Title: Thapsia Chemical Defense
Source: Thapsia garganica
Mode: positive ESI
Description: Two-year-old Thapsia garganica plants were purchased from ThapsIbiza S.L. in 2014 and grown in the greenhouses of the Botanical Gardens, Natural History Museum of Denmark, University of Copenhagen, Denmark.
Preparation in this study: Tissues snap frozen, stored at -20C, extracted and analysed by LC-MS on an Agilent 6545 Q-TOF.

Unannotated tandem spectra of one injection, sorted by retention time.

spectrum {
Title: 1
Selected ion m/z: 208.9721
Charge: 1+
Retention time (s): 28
# Product m/z	Relative
40.178	0.176
76.552	0.744
103.673	0.487
116.114	0.400
208.974	1.000
}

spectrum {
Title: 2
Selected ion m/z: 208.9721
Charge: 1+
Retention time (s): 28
# Product m/z	Relative
80.038	0.264
86.739	1.000
}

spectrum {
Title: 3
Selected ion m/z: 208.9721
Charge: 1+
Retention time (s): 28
# Product m/z	Relative
90.798	0.755
90.835	1.000
186.012	0.875
}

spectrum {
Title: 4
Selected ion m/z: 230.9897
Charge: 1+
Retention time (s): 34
# Product m/z	Relative
43.018	1.000
43.046	0.104
55.041	0.769
88.021	0.117
}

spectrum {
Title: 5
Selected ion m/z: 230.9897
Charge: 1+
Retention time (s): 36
# Product m/z	Relative
72.080	1.000
72.105	0.040
84.959	0.520
124.992	0.264
130.087	0.131
140.001	0.522
143.016	0.420
143.051	0.062
149.001	0.306
}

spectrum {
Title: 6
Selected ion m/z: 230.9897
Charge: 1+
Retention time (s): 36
# Product m/z	Relative
56.965	0.869
56.994	0.073
67.055	0.895
67.094	0.087
72.082	1.000
84.999	0.161
85.027	0.912
96.996	0.807
97.016	0.152
98.977	0.848
124.990	0.920
143.954	0.337
145.049	0.355
165.159	0.074
}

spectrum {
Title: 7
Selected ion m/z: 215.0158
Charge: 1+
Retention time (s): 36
# Product m/z	Relative
70.064	0.370
86.064	0.115
97.968	0.202
97.978	0.106
102.944	0.292
114.943	1.000
114.999	0.084
131.929	0.574
140.985	0.970
141.037	0.095
183.977	0.125
}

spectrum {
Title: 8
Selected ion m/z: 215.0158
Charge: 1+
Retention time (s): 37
# Product m/z	Relative
53.939	1.000
82.027	0.123
83.078	0.604
96.936	0.785
96.965	0.066
129.135	0.109
133.926	0.350
169.131	0.231
}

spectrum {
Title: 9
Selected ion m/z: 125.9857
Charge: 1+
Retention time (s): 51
# Product m/z	Relative
40.969	1.000
56.965	0.124
}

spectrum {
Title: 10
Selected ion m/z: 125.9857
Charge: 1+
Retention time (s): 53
# Product m/z	Relative
40.969	1.000
53.939	0.214
84.961	0.207
84.997	0.066
102.924	0.166
}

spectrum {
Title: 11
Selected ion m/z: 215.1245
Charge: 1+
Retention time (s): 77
# Product m/z	Relative
53.939	0.498
53.960	0.062
55.053	0.459
55.934	0.498
56.965	1.000
57.002	0.059
57.081	0.162
97.945	0.518
97.964	0.294
100.931	0.145
117.069	0.328
132.902	0.372
140.914	0.208
215.125	0.581
}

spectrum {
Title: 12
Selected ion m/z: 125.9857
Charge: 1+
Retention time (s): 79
# Product m/z	Relative
40.969	1.000
56.049	0.133
59.929	0.104
71.950	0.054
84.937	0.139
}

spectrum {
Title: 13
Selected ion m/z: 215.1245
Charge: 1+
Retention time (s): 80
# Product m/z	Relative
43.018	0.630
80.103	0.060
83.052	0.126
96.961	1.000
97.959	0.736
98.905	0.518
101.938	0.063
114.965	0.300
135.965	0.734
136.991	0.238
143.084	0.359
143.097	0.102
}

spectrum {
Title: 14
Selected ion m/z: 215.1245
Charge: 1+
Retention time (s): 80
# Product m/z	Relative
55.933	0.821
55.976	0.044
56.936	0.395
57.065	0.242
58.896	0.299
61.930	0.172
75.057	0.347
91.052	0.270
91.062	0.133
137.170	0.243
163.004	1.000
}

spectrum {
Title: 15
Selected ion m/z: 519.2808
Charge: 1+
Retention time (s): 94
# Product m/z	Relative
86.071	0.031
87.078	0.037
101.094	0.031
131.129	0.064
338.157	0.223
382.148	0.776
383.153	0.032
475.292	0.040
487.257	0.042
519.282	1.000
}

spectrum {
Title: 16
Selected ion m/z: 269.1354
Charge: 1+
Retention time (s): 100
# Product m/z	Relative
65.964	0.699
66.007	0.057
79.054	0.341
79.070	0.053
110.975	0.626
117.067	0.432
117.092	0.058
124.990	1.000
125.022	0.120
}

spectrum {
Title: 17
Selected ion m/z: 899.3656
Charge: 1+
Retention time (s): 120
# Product m/z	Relative
213.089	0.102
301.104	0.519
361.125	0.066
401.155	0.054
461.178	1.000
462.181	0.042
}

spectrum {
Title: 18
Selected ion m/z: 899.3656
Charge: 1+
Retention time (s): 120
# Product m/z	Relative
111.004	0.209
195.079	0.201
212.082	0.046
213.088	1.000
239.102	0.062
257.115	0.199
283.093	0.084
301.104	0.841
}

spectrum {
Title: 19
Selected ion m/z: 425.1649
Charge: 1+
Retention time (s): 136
# Product m/z	Relative
189.090	0.063
233.081	0.067
249.111	0.043
277.107	0.268
295.118	0.065
321.142	0.205
365.159	0.053
381.166	1.000
382.170	0.043
}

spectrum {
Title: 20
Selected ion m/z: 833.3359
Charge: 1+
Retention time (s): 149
# Product m/z	Relative
55.054	0.040
83.049	0.391
131.070	0.062
153.052	1.000
291.123	0.173
295.166	0.043
323.161	0.064
367.151	0.147
389.121	0.380
489.173	0.161
}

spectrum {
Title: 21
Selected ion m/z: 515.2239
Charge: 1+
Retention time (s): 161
# Product m/z	Relative
83.009	0.056
111.041	0.356
179.083	0.341
249.088	0.537
267.098	0.058
267.135	0.056
327.156	1.000
355.150	0.189
}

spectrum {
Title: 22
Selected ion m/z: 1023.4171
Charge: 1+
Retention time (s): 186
# Product m/z	Relative
517.205	0.190
529.205	1.000
530.207	0.054
1023.419	0.108
}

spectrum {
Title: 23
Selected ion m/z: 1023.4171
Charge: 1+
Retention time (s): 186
# Product m/z	Relative
55.053	0.176
83.048	0.619
159.101	0.065
181.083	0.505
199.096	0.254
209.080	0.068
239.088	0.129
291.123	0.405
385.125	0.580
407.170	0.108
417.150	0.146
429.152	0.820
517.201	0.175
529.204	1.000
}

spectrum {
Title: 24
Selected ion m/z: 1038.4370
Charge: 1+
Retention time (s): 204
# Product m/z	Relative
529.204	0.624
530.208	0.659
531.220	1.000
532.224	0.709
1038.436	0.086
}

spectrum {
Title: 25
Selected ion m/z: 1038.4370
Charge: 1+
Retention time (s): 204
# Product m/z	Relative
193.084	0.049
195.099	0.048
291.122	0.050
529.204	0.582
530.208	0.591
531.220	1.000
532.223	0.601
}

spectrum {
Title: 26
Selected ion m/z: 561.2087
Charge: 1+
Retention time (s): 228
# Product m/z	Relative
55.053	0.238
83.049	1.000
132.880	0.051
226.089	0.080
271.092	0.131
277.109	0.214
283.148	0.160
288.921	0.071
291.124	0.705
461.153	0.180
474.224	0.141
515.163	0.125
561.212	0.872
}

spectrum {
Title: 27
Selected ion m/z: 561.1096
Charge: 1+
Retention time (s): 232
# Product m/z	Relative
84.085	0.072
84.959	0.803
189.959	0.697
190.054	0.045
217.159	0.063
561.115	1.000
}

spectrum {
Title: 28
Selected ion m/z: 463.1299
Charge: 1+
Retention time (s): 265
# Product m/z	Relative
73.047	0.157
149.045	0.151
207.032	0.257
223.063	0.699
266.999	0.116
281.051	1.000
282.052	0.052
297.082	0.046
341.018	0.063
355.070	0.230
}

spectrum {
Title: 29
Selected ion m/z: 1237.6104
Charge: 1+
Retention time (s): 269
# Product m/z	Relative
573.267	1.000
574.271	0.051
687.334	0.247
1237.612	0.337
}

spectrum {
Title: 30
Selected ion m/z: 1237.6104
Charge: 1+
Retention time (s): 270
# Product m/z	Relative
83.049	0.111
237.145	0.461
291.121	0.152
473.214	0.199
573.267	1.000
574.271	0.043
627.313	0.045
687.335	0.369
}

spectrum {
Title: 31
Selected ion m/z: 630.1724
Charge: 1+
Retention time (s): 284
# Product m/z	Relative
223.063	0.739
225.042	0.180
281.050	0.527
297.082	0.627
299.061	0.138
355.069	0.963
356.068	0.080
371.101	1.000
372.099	0.094
373.079	0.100
429.089	0.394
430.090	0.077
447.098	0.300
595.137	0.136
}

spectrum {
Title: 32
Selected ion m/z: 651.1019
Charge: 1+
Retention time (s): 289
# Product m/z	Relative
71.048	0.397
133.068	0.053
147.044	0.616
147.078	0.079
179.069	1.000
179.132	0.046
227.104	0.577
227.186	0.057
315.374	0.043
467.121	0.460
}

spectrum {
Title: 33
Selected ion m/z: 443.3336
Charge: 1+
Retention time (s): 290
# Product m/z	Relative
161.920	0.075
253.977	0.323
253.993	0.100
261.794	0.100
262.130	0.472
262.208	0.044
443.338	1.000
}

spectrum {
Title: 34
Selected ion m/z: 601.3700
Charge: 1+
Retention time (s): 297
# Product m/z	Relative
45.033	0.762
84.959	0.138
134.982	0.154
163.039	0.051
183.001	0.098
296.132	0.036
601.372	1.000
}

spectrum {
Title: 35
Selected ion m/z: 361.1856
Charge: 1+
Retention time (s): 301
# Product m/z	Relative
67.053	0.287
107.071	0.290
141.064	0.371
165.871	0.095
175.111	0.153
179.002	0.409
189.044	0.230
194.212	0.155
273.110	0.622
273.144	1.000
273.863	0.107
287.157	0.331
301.172	0.462
329.173	0.196
}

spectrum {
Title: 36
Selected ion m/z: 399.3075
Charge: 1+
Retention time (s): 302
# Product m/z	Relative
193.053	0.064
193.187	0.169
203.031	0.299
251.003	1.000
251.175	0.247
298.849	0.204
399.307	0.557
}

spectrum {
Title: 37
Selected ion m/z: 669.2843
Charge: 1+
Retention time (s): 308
# Product m/z	Relative
83.049	0.086
265.178	0.549
291.123	0.154
501.247	0.132
601.298	1.000
602.303	0.071
}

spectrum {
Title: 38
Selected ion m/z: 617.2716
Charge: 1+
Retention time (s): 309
# Product m/z	Relative
83.048	0.116
173.117	0.052
186.221	0.415
209.079	0.146
265.178	0.071
281.149	0.134
291.121	0.263
291.141	0.219
327.164	0.060
506.388	0.094
517.229	0.126
519.408	0.036
579.269	0.049
617.275	1.000
}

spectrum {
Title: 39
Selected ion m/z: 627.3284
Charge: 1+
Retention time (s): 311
# Product m/z	Relative
204.041	0.068
336.060	0.044
349.101	0.036
385.161	0.077
388.091	0.035
403.187	0.023
431.181	0.034
446.207	0.050
490.197	0.032
491.207	0.123
492.202	0.036
567.260	0.027
583.340	0.052
627.330	1.000
}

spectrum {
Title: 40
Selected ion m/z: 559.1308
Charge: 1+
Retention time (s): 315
# Product m/z	Relative
55.054	1.000
73.046	0.191
83.048	0.935
84.053	0.544
97.007	0.159
127.110	0.174
207.033	0.266
215.843	0.076
225.061	0.160
270.993	0.106
282.052	0.247
283.048	0.275
425.301	0.119
559.132	0.427
}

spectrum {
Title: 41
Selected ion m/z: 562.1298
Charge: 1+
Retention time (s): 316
# Product m/z	Relative
156.983	0.370
177.995	0.043
255.062	0.052
462.205	0.105
562.129	1.000
}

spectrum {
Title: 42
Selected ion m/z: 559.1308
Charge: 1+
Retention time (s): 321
# Product m/z	Relative
83.048	1.000
84.053	0.890
86.974	0.541
131.002	0.684
210.032	0.385
225.059	0.802
235.949	0.557
305.779	0.332
326.225	0.489
327.749	0.200
329.779	0.217
415.270	0.521
432.512	0.194
559.127	0.716
}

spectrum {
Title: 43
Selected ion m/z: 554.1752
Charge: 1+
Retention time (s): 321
# Product m/z	Relative
73.047	0.119
207.031	0.058
223.063	0.528
267.000	0.102
281.052	0.268
297.083	0.051
341.019	0.050
355.070	1.000
356.070	0.067
371.101	0.448
}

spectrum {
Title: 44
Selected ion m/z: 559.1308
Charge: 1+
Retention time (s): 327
# Product m/z	Relative
89.061	1.000
89.089	0.077
200.941	0.484
209.027	0.548
345.024	0.112
456.065	0.094
559.133	0.369
}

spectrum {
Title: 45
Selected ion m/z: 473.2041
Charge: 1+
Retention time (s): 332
# Product m/z	Relative
149.045	0.113
177.129	0.051
179.001	0.046
193.019	0.084
223.063	0.087
233.139	0.175
281.050	0.111
297.080	0.068
307.158	1.000
381.176	0.066
439.168	0.072
}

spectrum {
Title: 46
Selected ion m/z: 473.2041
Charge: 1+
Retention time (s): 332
# Product m/z	Relative
64.977	0.078
73.047	0.053
121.013	0.118
161.056	0.043
179.001	0.309
193.017	1.000
207.033	0.232
253.019	0.044
281.052	0.080
}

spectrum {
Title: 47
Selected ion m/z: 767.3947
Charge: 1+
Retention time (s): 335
# Product m/z	Relative
186.221	0.024
399.178	0.094
416.038	0.011
648.799	0.012
663.392	0.012
723.405	0.260
724.411	0.016
724.537	0.012
725.647	0.013
726.024	0.010
763.709	0.015
767.398	1.000
}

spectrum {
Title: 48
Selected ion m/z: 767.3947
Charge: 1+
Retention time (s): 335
# Product m/z	Relative
69.045	0.042
121.102	0.041
325.237	0.098
339.156	0.212
399.177	1.000
400.180	0.102
535.289	0.040
663.388	0.093
723.405	0.252
}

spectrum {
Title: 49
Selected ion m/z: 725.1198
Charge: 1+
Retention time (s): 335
# Product m/z	Relative
87.042	0.040
132.985	0.031
319.154	0.027
497.114	0.017
549.767	0.005
612.791	0.010
720.331	0.009
720.803	0.014
725.121	1.000
}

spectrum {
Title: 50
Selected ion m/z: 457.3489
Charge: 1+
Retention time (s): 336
# Product m/z	Relative
81.069	0.293
81.093	0.017
261.128	0.345
261.191	0.018
275.107	0.259
275.155	0.022
275.197	0.022
457.351	1.000
}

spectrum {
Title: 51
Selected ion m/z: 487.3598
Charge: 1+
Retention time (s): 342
# Product m/z	Relative
278.935	0.006
305.159	0.133
487.361	1.000
}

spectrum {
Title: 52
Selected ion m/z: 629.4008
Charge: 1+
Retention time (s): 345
# Product m/z	Relative
71.086	0.017
83.049	0.198
84.053	0.018
123.118	0.017
133.085	0.017
183.172	0.018
271.227	0.029
291.121	0.068
293.209	0.329
294.214	0.018
416.265	0.022
529.277	0.144
530.281	0.022
629.401	1.000
}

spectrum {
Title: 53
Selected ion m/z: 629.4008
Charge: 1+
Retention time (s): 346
# Product m/z	Relative
83.046	0.053
133.087	0.024
172.050	0.031
271.227	0.136
291.123	0.096
293.208	0.451
415.259	0.033
503.102	0.019
517.388	0.033
529.274	0.243
566.312	0.023
629.403	1.000
}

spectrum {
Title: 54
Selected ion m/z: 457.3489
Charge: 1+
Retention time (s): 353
# Product m/z	Relative
67.054	0.284
67.078	0.021
67.097	0.023
69.068	0.161
261.130	0.140
261.161	0.017
457.349	1.000
}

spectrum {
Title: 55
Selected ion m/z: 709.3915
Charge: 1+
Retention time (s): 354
# Product m/z	Relative
341.171	0.086
385.162	0.040
665.403	1.000
666.404	0.092
709.394	0.960
}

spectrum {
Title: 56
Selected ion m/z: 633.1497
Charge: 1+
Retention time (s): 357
# Product m/z	Relative
73.047	0.166
142.157	0.066
209.030	0.047
223.064	0.031
269.992	0.037
283.042	0.021
342.022	0.028
344.013	0.024
345.014	0.025
398.250	0.011
431.351	0.029
629.279	0.023
629.899	0.016
633.148	1.000
}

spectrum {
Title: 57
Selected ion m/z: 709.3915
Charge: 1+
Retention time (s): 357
# Product m/z	Relative
578.441	0.013
652.911	0.008
665.403	0.191
666.407	0.027
709.391	1.000
}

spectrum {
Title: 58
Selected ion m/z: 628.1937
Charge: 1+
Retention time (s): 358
# Product m/z	Relative
73.046	0.049
223.064	0.356
267.000	0.067
281.052	0.156
297.082	0.102
341.019	0.150
355.070	1.000
356.070	0.060
371.102	0.793
372.102	0.047
429.089	0.199
445.120	0.104
}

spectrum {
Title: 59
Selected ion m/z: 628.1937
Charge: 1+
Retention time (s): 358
# Product m/z	Relative
73.047	1.000
147.065	0.088
149.045	0.065
207.032	0.319
223.063	0.254
267.000	0.583
281.051	0.424
341.018	0.170
355.070	0.260
}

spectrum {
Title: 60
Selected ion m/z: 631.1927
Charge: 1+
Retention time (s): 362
# Product m/z	Relative
73.045	0.149
147.067	0.160
223.063	0.386
224.066	0.186
355.072	0.238
356.072	0.444
357.070	1.000
358.066	0.418
371.099	0.191
372.099	0.313
373.100	0.632
374.100	0.631
431.082	0.160
432.085	0.181
}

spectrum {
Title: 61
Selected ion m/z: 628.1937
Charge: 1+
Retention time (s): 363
# Product m/z	Relative
45.033	0.099
59.047	0.067
73.046	1.000
147.064	0.136
207.032	0.960
223.064	0.367
266.999	0.593
267.998	0.054
281.051	0.307
339.037	0.070
341.018	0.151
355.072	0.403
356.073	0.160
429.086	0.052
}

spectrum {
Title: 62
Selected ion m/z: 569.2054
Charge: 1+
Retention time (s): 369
# Product m/z	Relative
45.032	0.346
269.029	0.057
279.957	0.040
281.145	0.078
281.162	0.164
354.817	0.107
462.208	0.151
469.703	0.064
569.212	1.000
}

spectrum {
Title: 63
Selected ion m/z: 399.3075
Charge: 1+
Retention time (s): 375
# Product m/z	Relative
216.997	0.456
217.040	0.055
217.076	0.019
390.194	0.231
390.217	0.070
399.307	1.000
}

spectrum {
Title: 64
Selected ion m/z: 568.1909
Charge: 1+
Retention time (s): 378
# Product m/z	Relative
73.047	0.125
147.064	0.232
223.064	0.377
237.080	0.635
267.001	0.123
281.052	1.000
282.055	0.107
326.968	0.167
341.017	0.129
355.071	0.922
356.071	0.110
371.103	0.359
415.037	0.241
503.108	0.189
}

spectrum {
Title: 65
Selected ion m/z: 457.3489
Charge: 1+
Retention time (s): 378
# Product m/z	Relative
41.039	0.205
45.032	0.024
107.883	0.031
111.040	0.096
132.987	0.059
261.127	0.099
371.277	0.043
424.756	0.014
455.036	0.018
457.353	1.000
}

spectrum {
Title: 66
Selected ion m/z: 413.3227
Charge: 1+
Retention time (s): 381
# Product m/z	Relative
46.065	1.000
235.056	0.507
235.120	0.068
367.134	0.867
367.185	0.086
413.329	1.000
}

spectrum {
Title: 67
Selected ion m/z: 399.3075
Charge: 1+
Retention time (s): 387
# Product m/z	Relative
90.090	0.041
368.280	0.085
399.306	1.000
}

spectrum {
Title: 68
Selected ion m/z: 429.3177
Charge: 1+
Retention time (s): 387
# Product m/z	Relative
196.767	0.088
427.148	0.301
427.228	0.025
429.321	1.000
}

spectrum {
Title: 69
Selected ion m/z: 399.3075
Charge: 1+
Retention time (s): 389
# Product m/z	Relative
261.837	1.000
261.940	0.049
399.310	0.373
}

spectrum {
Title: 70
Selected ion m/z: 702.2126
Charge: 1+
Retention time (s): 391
# Product m/z	Relative
73.047	0.090
223.063	0.356
266.998	0.058
281.050	0.199
297.082	0.238
341.017	0.214
355.070	0.812
356.068	0.065
371.102	1.000
372.099	0.044
429.088	0.750
430.087	0.074
445.120	0.442
446.120	0.043
}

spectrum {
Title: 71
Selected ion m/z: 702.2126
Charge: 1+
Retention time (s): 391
# Product m/z	Relative
223.063	0.273
267.000	0.078
281.050	0.255
297.082	0.221
341.019	0.224
355.070	0.749
356.073	0.051
371.101	1.000
372.101	0.063
415.036	0.048
429.088	0.692
430.089	0.072
445.121	0.422
}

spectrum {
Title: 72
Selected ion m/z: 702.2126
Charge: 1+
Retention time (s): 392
# Product m/z	Relative
45.015	0.058
73.047	1.000
147.065	0.326
207.032	0.309
221.083	0.055
223.062	0.358
266.999	0.873
268.000	0.052
281.052	0.639
324.986	0.051
341.018	0.788
355.070	0.756
356.073	0.085
415.035	0.058
}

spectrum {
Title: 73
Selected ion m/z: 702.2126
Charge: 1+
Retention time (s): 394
# Product m/z	Relative
73.064	0.155
267.002	0.209
281.054	0.145
297.084	0.375
355.069	1.000
356.070	0.151
369.125	0.144
371.102	0.784
398.738	0.137
429.089	0.854
430.088	0.182
445.116	0.284
503.104	0.264
503.309	0.141
}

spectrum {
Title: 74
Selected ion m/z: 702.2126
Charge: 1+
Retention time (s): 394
# Product m/z	Relative
60.045	0.272
73.047	1.000
73.091	0.067
147.065	0.372
223.069	0.131
266.997	0.147
267.999	0.164
268.030	0.111
281.050	0.739
282.050	0.147
327.962	0.124
341.017	0.542
342.019	0.271
355.070	0.561
}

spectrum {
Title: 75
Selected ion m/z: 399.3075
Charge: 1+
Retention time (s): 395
# Product m/z	Relative
71.773	0.076
86.966	0.123
90.179	1.000
92.276	0.082
150.691	0.064
}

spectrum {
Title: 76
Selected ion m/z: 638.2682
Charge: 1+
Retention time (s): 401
# Product m/z	Relative
59.059	0.076
73.046	1.000
179.002	0.280
193.016	0.496
207.031	0.286
223.063	0.494
253.020	0.308
267.000	0.654
267.034	0.199
281.051	0.339
307.157	0.351
342.053	0.092
355.069	0.236
383.105	0.082
}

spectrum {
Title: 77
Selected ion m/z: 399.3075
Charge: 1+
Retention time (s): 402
# Product m/z	Relative
93.502	0.533
268.915	0.069
399.306	1.000
}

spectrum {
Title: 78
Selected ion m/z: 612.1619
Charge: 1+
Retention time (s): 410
# Product m/z	Relative
73.028	0.105
73.046	0.050
147.066	0.064
223.064	0.350
265.020	0.115
281.051	0.555
297.085	0.492
298.084	0.052
355.069	1.000
355.137	0.067
356.070	0.071
371.105	0.048
401.984	0.066
507.032	0.053
}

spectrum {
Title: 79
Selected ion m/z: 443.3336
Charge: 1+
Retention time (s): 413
# Product m/z	Relative
262.134	0.102
443.333	1.000
}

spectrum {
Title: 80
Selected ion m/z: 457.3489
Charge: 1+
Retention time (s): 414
# Product m/z	Relative
57.070	0.430
457.349	1.000
}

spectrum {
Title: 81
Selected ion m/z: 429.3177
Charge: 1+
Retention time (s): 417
# Product m/z	Relative
69.068	0.674
69.100	0.060
84.987	0.091
135.078	0.207
159.115	0.278
165.088	0.335
295.298	0.384
429.322	1.000
}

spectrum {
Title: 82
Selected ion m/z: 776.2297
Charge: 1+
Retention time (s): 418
# Product m/z	Relative
147.064	0.074
167.056	0.081
207.033	0.110
281.051	0.491
297.081	0.134
341.017	0.111
355.070	0.375
371.101	1.000
415.029	0.074
429.088	0.268
430.088	0.083
445.119	0.774
503.105	0.302
519.135	0.091
}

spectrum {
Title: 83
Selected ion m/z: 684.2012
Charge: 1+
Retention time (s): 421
# Product m/z	Relative
73.046	0.490
147.064	0.290
207.028	0.064
207.123	0.071
221.087	0.252
266.997	0.147
281.053	0.323
325.990	0.093
341.018	1.000
341.110	0.049
355.073	0.120
400.987	0.110
429.085	0.064
458.962	0.054
}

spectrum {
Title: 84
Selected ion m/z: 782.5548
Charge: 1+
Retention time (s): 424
# Product m/z	Relative
60.044	0.430
102.091	1.000
102.125	0.065
413.326	0.062
547.392	0.051
782.550	0.424
}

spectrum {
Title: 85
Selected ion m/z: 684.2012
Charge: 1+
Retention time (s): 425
# Product m/z	Relative
157.121	0.095
221.083	0.546
222.080	0.086
281.052	0.243
295.102	0.119
341.017	0.118
355.068	0.661
400.974	0.079
426.911	0.083
429.089	1.000
430.087	0.125
475.007	0.099
563.082	0.083
684.203	0.738
}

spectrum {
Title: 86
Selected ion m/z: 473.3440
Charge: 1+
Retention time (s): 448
# Product m/z	Relative
79.055	0.162
79.104	0.010
126.852	0.011
129.982	0.032
189.112	0.046
432.998	0.062
455.935	0.042
473.348	1.000
}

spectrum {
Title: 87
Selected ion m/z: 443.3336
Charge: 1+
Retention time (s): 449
# Product m/z	Relative
124.104	0.082
261.130	0.214
399.271	0.232
443.328	1.000
}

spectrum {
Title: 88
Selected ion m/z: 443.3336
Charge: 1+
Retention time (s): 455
# Product m/z	Relative
261.126	0.227
264.227	0.128
264.255	0.036
443.337	1.000
}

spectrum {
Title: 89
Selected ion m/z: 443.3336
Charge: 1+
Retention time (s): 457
# Product m/z	Relative
58.073	0.050
58.087	0.056
443.338	1.000
}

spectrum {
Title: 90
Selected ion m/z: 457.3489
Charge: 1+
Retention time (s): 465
# Product m/z	Relative
261.130	0.101
457.352	1.000
}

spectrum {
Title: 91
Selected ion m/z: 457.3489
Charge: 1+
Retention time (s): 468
# Product m/z	Relative
222.261	0.039
261.130	0.251
261.179	0.012
264.027	0.201
353.229	0.077
454.704	0.039
457.354	1.000
}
